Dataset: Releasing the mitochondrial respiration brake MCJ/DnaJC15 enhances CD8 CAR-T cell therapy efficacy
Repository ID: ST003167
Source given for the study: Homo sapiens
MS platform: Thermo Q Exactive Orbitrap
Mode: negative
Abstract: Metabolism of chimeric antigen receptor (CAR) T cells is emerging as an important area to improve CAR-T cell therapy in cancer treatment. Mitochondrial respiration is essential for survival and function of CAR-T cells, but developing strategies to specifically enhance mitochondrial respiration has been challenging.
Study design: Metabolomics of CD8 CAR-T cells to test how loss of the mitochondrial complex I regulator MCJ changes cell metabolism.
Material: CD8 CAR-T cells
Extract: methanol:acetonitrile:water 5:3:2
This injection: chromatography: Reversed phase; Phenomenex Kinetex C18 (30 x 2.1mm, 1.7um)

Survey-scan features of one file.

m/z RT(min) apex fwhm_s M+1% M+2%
547.957 0.29 4.7e4 3 - -
240.969 0.29 4.3e4 3 - -
198.088 0.29 4.1e4 2 - -
174.991 0.29 2.7e4 3 - -
160.976 0.29 2.0e4 3 - -
242.966 0.29 2.0e4 2 - -
244.965 0.29 1.4e4 2 - -
558.899 0.29 1.2e4 2 - -
303.961 0.29 1.1e4 4 - -
99.924 0.29 1.1e4 4 - -
576.910 0.29 9.9e3 2 - -
220.995 0.29 7.7e3 2 - -
529.945 0.29 7.1e3 2 - -
226.953 0.29 6.9e3 2 - -
146.960 0.29 5.7e3 2 - -
206.980 0.29 5.4e3 2 - -
205.962 0.29 4.8e3 2 - -
89.023 0.30 2.0e6 4 - -
180.066 0.30 1.6e6 2 11 -
235.973 0.30 5.6e5 3 5 -
78.957 0.30 5.5e5 2 - -
234.975 0.30 4.6e5 4 - -
177.967 0.30 2.9e5 4 - -
135.030 0.30 1.8e5 2 - -
236.971 0.30 1.7e5 4 - -
198.074 0.30 1.5e5 2 - -
174.954 0.30 1.5e5 4 5 36
103.039 0.30 1.3e5 4 - -
212.090 0.30 1.1e5 2 - -
221.957 0.30 1.1e5 4 5 -
115.919 0.30 7.7e4 3 - -
163.951 0.30 6.1e4 4 - -
220.960 0.30 5.4e4 4 4 42
137.034 0.30 4.2e4 2 - -
90.932 0.30 3.0e4 4 - -
207.942 0.30 3.0e4 4 - -
89.924 0.30 2.7e4 4 - -
238.968 0.30 2.5e4 4 - -
191.983 0.30 2.4e4 4 - -
106.927 0.30 2.0e4 4 - -
90.922 0.30 1.6e4 3 - -
119.961 0.30 1.5e4 3 - -
91.930 0.30 1.5e4 4 - -
206.944 0.30 1.5e4 4 - -
182.963 0.30 1.4e4 2 - -
107.925 0.30 1.4e4 4 - -
258.083 0.30 1.4e4 2 - -
162.933 0.30 1.3e4 4 - -
149.936 0.30 9.8e3 4 - -
190.985 0.30 9.7e3 3 - -
92.928 0.30 9.5e3 2 - -
267.949 0.30 9.4e3 3 - -
91.920 0.30 9.4e3 4 - -
175.952 0.30 8.4e3 3 - -
151.951 0.30 8.1e3 3 - -
99.007 0.30 8.0e3 19 - -
172.957 0.30 7.8e3 3 - -
208.949 0.30 7.5e3 3 - -
121.914 0.30 6.8e3 4 - -
129.018 0.30 6.7e3 8 - -
148.938 0.30 6.4e3 2 - -
108.922 0.30 6.3e3 3 - -
154.946 0.30 5.1e3 3 - -
563.952 0.30 4.8e3 3 - -
316.979 0.30 4.8e3 3 - -
192.981 0.30 4.8e3 3 - -
130.086 0.31 5.5e6 2 7 1
115.039 0.31 1.1e5 2 - -
117.054 0.31 3.6e4 2 - -
160.938 0.31 3.0e4 5 - -
145.049 0.31 2.6e4 2 - -
176.969 0.31 2.3e4 4 - -
178.965 0.31 1.0e4 3 - -
178.947 0.31 8.0e3 3 - -
136.862 0.31 7.0e3 6 - -
208.939 0.31 5.6e3 4 - -
82.953 0.32 8.0e4 8 - -
132.867 0.32 2.7e4 4 - -
84.950 0.32 2.3e4 12 - -
166.050 0.33 5.7e4 2 - -
173.081 0.33 3.7e4 2 - -
138.055 0.33 1.5e4 2 - -
159.065 0.33 1.3e4 3 - -
187.097 0.34 5.8e4 2 - -
68.013 0.34 1.8e4 11 - -
172.097 0.34 4.7e3 5 - -
103.039 0.35 1.1e5 3 - -
101.059 0.35 2.9e4 4 - -
121.028 0.35 1.1e5 5 - -
183.065 0.35 2.7e4 2 - -
158.081 0.35 8.4e3 4 - -
685.201 0.35 6.2e3 2 - -
164.070 0.36 3.9e6 2 - -
75.007 0.36 6.3e4 5 - -
117.927 0.36 3.8e4 10 7 -
72.008 0.36 2.1e4 2 - -
505.988 0.36 1.7e4 8 15 -
133.013 0.36 1.7e4 5 - -
221.024 0.36 1.3e4 7 - -
165.068 0.36 1.3e4 2 - -
207.008 0.36 9.4e3 7 - -
164.997 0.36 8.6e3 8 - -
136.897 0.36 8.2e3 3 - -
118.925 0.36 7.6e3 6 - -
125.034 0.36 5.5e3 5 - -
129.054 0.37 5.1e5 2 7 -
116.927 0.37 3.2e5 17 - -
196.894 0.37 3.1e4 5 - -
179.013 0.37 1.3e4 8 - -
138.889 0.37 1.2e4 10 - -
118.926 0.37 8.3e3 12 - -
85.064 0.37 8.1e3 2 - -
336.887 0.37 6.7e3 4 - -
150.888 0.37 5.9e3 8 - -
261.088 0.38 3.3e4 2 - -
216.853 0.38 1.8e4 8 - -
146.907 0.38 6.8e3 5 - -
159.102 0.38 5.4e3 3 - -
233.086 0.38 5.0e3 2 - -
307.112 0.39 9.5e5 2 16 4
229.134 0.39 2.5e5 2 15 -
157.086 0.39 2.6e4 5 8 -
323.107 0.39 1.9e4 2 - -
329.094 0.39 1.0e4 2 - -
866.355 0.39 8.9e3 2 127 -
89.026 0.39 8.4e3 5 - -
482.961 0.39 5.6e3 8 - -
134.893 0.40 1.3e6 7 - -
136.890 0.40 4.2e5 10 - -
135.893 0.40 1.4e5 9 6 32
99.924 0.40 1.6e4 4 - -
191.019 0.40 1.2e4 4 - -
183.102 0.40 6.7e3 3 - -
164.894 0.40 4.7e3 7 - -
203.082 0.41 7.7e5 2 12 -
78.958 0.41 3.0e5 2 - -
192.066 0.41 2.3e5 2 - -
103.039 0.41 1.1e5 6 - -
74.023 0.41 7.6e4 2 - -
75.007 0.41 5.9e4 4 - -
127.014 0.41 3.2e4 12 - -
116.933 0.41 2.1e4 5 - -
125.899 0.41 1.7e4 5 - -
195.905 0.41 8.6e3 6 - -
159.893 0.41 8.2e3 9 - -
194.045 0.41 8.0e3 3 - -
132.899 0.41 5.6e4 10 - -
112.984 0.41 4.5e4 12 - -
114.933 0.41 1.6e4 12 - -
177.859 0.41 6.8e3 8 - -
94.979 0.41 4.8e3 7 - -
194.905 0.42 4.2e4 7 - -
83.024 0.42 1.8e4 17 - -
115.075 0.42 1.5e4 17 - -
180.859 0.42 9.7e3 9 - -
178.858 0.42 6.9e3 8 - -
190.050 0.42 6.8e3 2 - -
174.860 0.42 5.7e3 9 - -
90.026 0.43 3.6e4 2 - -
162.892 0.44 1.1e4 9 - -
82.028 0.44 5.2e3 12 - -
289.102 0.45 1.0e6 2 16 -
333.091 0.45 1.3e5 2 - -
355.073 0.45 7.3e4 2 - -
431.068 0.45 3.0e4 2 - -
229.134 0.45 2.9e4 3 - -
351.102 0.45 1.7e4 2 - -
449.032 0.45 1.3e4 2 - -
157.076 0.45 1.3e4 2 - -
160.892 0.45 8.3e3 8 - -
156.894 0.45 7.7e3 8 - -
389.027 0.45 6.9e3 3 - -
337.087 0.45 6.4e3 2 - -
158.892 0.45 5.4e3 8 - -
163.039 0.45 4.9e3 4 - -
307.112 0.46 1.2e5 3 - -
117.054 0.46 8.3e3 4 - -
145.086 0.46 4.9e3 5 - -
134.893 0.47 1.0e6 3 - -
73.028 0.47 3.0e4 5 - -
245.093 0.47 8.8e6 2 14 -
345.018 0.47 7.0e5 2 - -
203.082 0.47 2.9e5 2 12 -
82.953 0.47 6.5e4 5 - -
116.034 0.47 1.2e4 2 - -
171.102 0.48 5.0e4 3 8 -
130.943 0.48 4.9e4 2 - -
171.946 0.48 4.8e3 2 - -
121.028 0.49 1.4e5 11 8 -
154.989 0.49 4.3e4 2 - -
685.201 0.49 3.4e4 3 - -
333.091 0.50 4.1e5 2 - -
187.006 0.50 1.5e5 2 - -
289.102 0.50 9.2e4 2 - -
183.004 0.50 9.2e4 2 - -
100.932 0.50 4.1e4 4 - -
159.102 0.50 7.5e3 3 - -
89.023 0.51 1.4e6 2 - -
168.988 0.51 1.1e6 2 - -
307.112 0.51 4.5e5 2 17 -
229.134 0.51 6.1e4 2 - -
185.117 0.51 1.2e4 4 - -
129.091 0.51 1.2e4 5 - -
244.986 0.51 6.2e3 3 - -
138.018 0.52 1.2e5 2 5 -
135.044 0.52 1.5e4 6 - -
146.024 0.52 1.4e4 4 - -
173.117 0.52 8.6e3 3 - -
114.935 0.52 9.7e5 6 2 43
148.905 0.52 1.5e4 3 - -
199.133 0.52 1.1e4 3 - -
230.986 0.52 1.1e4 3 - -
253.144 0.52 7.6e3 2 - -
177.091 0.52 7.0e3 3 - -
225.149 0.52 6.6e3 2 - -
141.091 0.52 5.5e3 12 - -
170.027 0.52 5.5e3 14 - -
143.106 0.53 1.9e6 2 9 -
125.899 0.53 2.2e5 30 - -
116.920 0.53 1.1e5 3 - -
144.044 0.53 7.1e4 2 - -
151.039 0.53 1.2e4 3 - -
299.044 0.53 1.2e4 3 - -
623.725 0.53 9.7e3 2 52 -
213.149 0.53 8.8e3 3 - -
338.839 0.53 7.7e3 5 - -
187.009 0.53 5.5e3 5 - -
115.915 0.53 4.8e3 3 - -
239.077 0.54 1.2e5 3 5 7
150.001 0.54 1.1e5 2 - -
293.176 0.54 5.6e4 2 - -
152.034 0.54 5.5e4 2 - -
160.934 0.54 2.2e4 5 - -
89.940 0.54 1.7e4 10 - -
285.083 0.54 9.5e3 2 - -
299.099 0.54 8.8e3 2 - -
221.066 0.54 8.6e3 3 - -
149.060 0.54 5.2e3 7 - -
204.872 0.54 4.9e3 5 - -
155.070 0.54 4.9e3 6 - -
157.122 0.55 1.3e5 3 9 -
87.007 0.55 6.4e4 7 - -
227.165 0.55 1.8e4 2 - -
195.138 0.55 1.2e4 4 - -
253.093 0.55 1.1e4 3 - -
165.055 0.55 1.1e4 12 - -
91.938 0.55 1.0e4 11 - -
161.099 0.55 8.2e3 3 - -
99.924 0.56 3.7e4 3 - -
216.830 0.56 2.4e4 23 - -
166.050 0.56 1.7e4 2 - -
248.080 0.56 1.3e4 3 - -
158.870 0.56 9.5e3 19 - -
160.867 0.56 8.9e3 18 - -
266.905 0.56 7.7e3 4 - -
336.843 0.56 5.2e3 5 - -
115.919 0.57 1.7e6 4 0 3
103.039 0.57 1.5e5 7 - -
214.832 0.57 6.8e4 23 - -
212.834 0.57 5.4e4 23 - -
127.014 0.57 4.8e4 9 - -
193.086 0.57 1.9e4 2 - -
211.127 0.57 1.1e4 3 - -
179.070 0.57 9.9e3 4 - -
255.196 0.57 7.5e3 2 - -
241.181 0.57 6.9e3 3 - -
94.028 0.57 6.4e3 19 - -
202.965 0.57 5.8e3 8 - -
311.223 0.57 5.7e3 2 - -
171.138 0.58 5.6e4 2 9 -
223.028 0.58 4.6e4 2 - -
239.059 0.58 4.2e4 2 - -
144.922 0.58 4.0e4 15 - -
101.932 0.58 2.6e4 28 - -
132.922 0.58 1.9e4 28 - -
224.027 0.58 9.0e3 3 - -
265.148 0.58 8.9e5 2 - -
130.943 0.58 4.0e5 28 - -
136.890 0.58 2.7e5 6 - -
473.218 0.58 1.1e5 2 - -
135.893 0.58 1.0e5 6 - -
131.943 0.58 4.9e4 28 - -
221.800 0.58 4.9e4 27 - -
132.899 0.58 4.1e4 7 - -
137.891 0.58 3.3e4 15 6 -
211.133 0.58 2.2e4 2 - -
128.948 0.58 1.9e4 24 - -
132.941 0.58 1.5e4 12 - -
185.154 0.58 1.3e4 3 - -
227.793 0.58 1.1e4 4 - -
191.107 0.58 9.8e3 3 - -
311.169 0.59 9.7e5 2 - -
197.807 0.59 2.1e5 3 - -
195.810 0.59 1.7e5 3 - -
103.039 0.59 1.6e5 12 - -
200.858 0.59 1.0e5 12 - -
199.804 0.59 1.0e5 3 - -
112.050 0.59 8.6e4 5 - -
75.007 0.59 7.9e4 10 - -
163.839 0.59 4.2e4 4 - -
169.833 0.59 3.6e4 3 - -
269.212 0.59 3.5e4 2 - -
167.836 0.59 2.8e4 4 - -
201.858 0.59 2.1e4 11 - -
160.841 0.59 2.0e4 3 - -
201.801 0.59 1.9e4 2 - -
171.831 0.59 1.8e4 3 - -
162.838 0.59 1.8e4 3 - -
271.228 0.59 1.8e4 2 - -
277.184 0.59 1.2e4 2 - -
225.149 0.59 1.1e4 2 - -
193.815 0.59 1.1e4 2 - -
183.010 0.59 1.1e4 2 - -
198.864 0.59 1.0e4 11 - -
202.857 0.59 5.6e3 5 - -
173.828 0.59 5.1e3 4 - -
89.023 0.60 1.7e6 6 0 -
90.026 0.60 6.0e4 3 - -
165.836 0.60 4.4e4 3 - -
164.839 0.60 1.5e4 17 - -
313.078 0.60 1.2e4 2 - -
257.819 0.60 1.0e4 4 - -
263.772 0.60 1.0e4 3 - -
261.775 0.60 8.5e3 2 - -
293.783 0.60 8.0e3 3 - -
166.835 0.60 7.3e3 3 - -
295.228 0.60 7.1e3 3 - -
291.786 0.60 6.8e3 3 - -
297.047 0.60 6.3e3 3 - -
325.184 0.61 5.1e5 2 21 -
71.012 0.61 5.0e4 18 - -
293.179 0.61 2.6e4 2 - -
199.170 0.61 2.3e4 2 - -
233.154 0.61 7.8e3 3 - -
339.200 0.62 3.1e5 2 - -
297.243 0.62 1.8e4 3 - -
149.008 0.62 1.3e4 2 - -
230.869 0.62 9.0e3 12 - -
307.194 0.62 8.3e3 2 - -
115.919 0.63 1.7e6 4 - -
114.935 0.63 6.5e5 4 - -
100.932 0.63 2.2e5 28 - -
116.919 0.63 2.0e5 6 - -
75.007 0.63 9.7e4 3 - -
87.007 0.63 6.7e4 2 - -
90.026 0.63 6.3e4 6 - -
88.039 0.63 4.9e4 4 - -
165.040 0.63 2.9e4 2 - -
365.164 0.63 1.1e4 6 - -
114.018 0.64 1.9e4 27 - -
101.023 0.64 1.0e5 3 - -
227.201 0.64 2.9e4 2 - -
222.840 0.64 5.0e3 13 - -
115.919 0.65 1.8e6 4 - -
116.919 0.65 2.1e5 3 - -
136.890 0.65 1.6e5 3 - -
116.927 0.65 1.4e5 3 - -
113.925 0.65 9.0e4 16 - -
253.217 0.65 5.9e4 2 - -
127.014 0.65 5.8e4 7 - -
305.197 0.65 3.8e4 5 13 -
98.938 0.65 1.2e4 8 - -
303.233 0.65 6.4e3 4 - -
351.203 0.65 6.3e3 5 - -
89.023 0.66 1.9e6 11 3 -
75.007 0.66 8.1e4 2 - -
87.007 0.66 7.0e4 18 - -
365.218 0.66 1.0e4 6 24 -
159.029 0.66 9.3e3 9 - -
99.007 0.66 7.5e3 6 - -
130.086 0.67 4.5e5 8 7 -
279.233 0.67 3.5e4 2 - -
241.217 0.67 1.3e4 3 - -
135.049 0.67 4.9e3 20 - -
114.935 0.68 8.1e5 8 - -
88.039 0.68 7.3e4 13 - -
99.924 0.68 5.2e4 6 - -
374.245 0.68 8.2e3 13 - -
71.012 0.69 8.6e4 7 - -
74.023 0.69 2.3e4 7 - -
148.905 0.69 2.1e4 13 - -
267.233 0.69 9.3e3 2 - -
115.932 0.69 7.1e3 18 - -
261.775 0.69 6.3e3 9 - -
148.042 0.69 5.6e3 6 - -
255.233 0.69 9.6e5 2 18 2
112.050 0.69 4.4e5 14 - -
114.055 0.69 6.3e4 10 - -
135.893 0.69 6.1e4 12 - -
113.023 0.69 3.8e4 5 - -
147.029 0.69 7.8e3 13 - -
281.248 0.70 2.5e5 2 20 -
136.890 0.70 1.9e5 5 - -
116.927 0.70 1.3e5 3 2 -
519.390 0.70 9.2e3 11 - -
747.980 0.70 4.8e3 9 - -
263.772 0.71 6.0e3 9 - -
253.093 0.71 5.8e3 18 - -
115.925 0.71 5.6e3 27 - -
269.249 0.72 1.8e4 3 - -
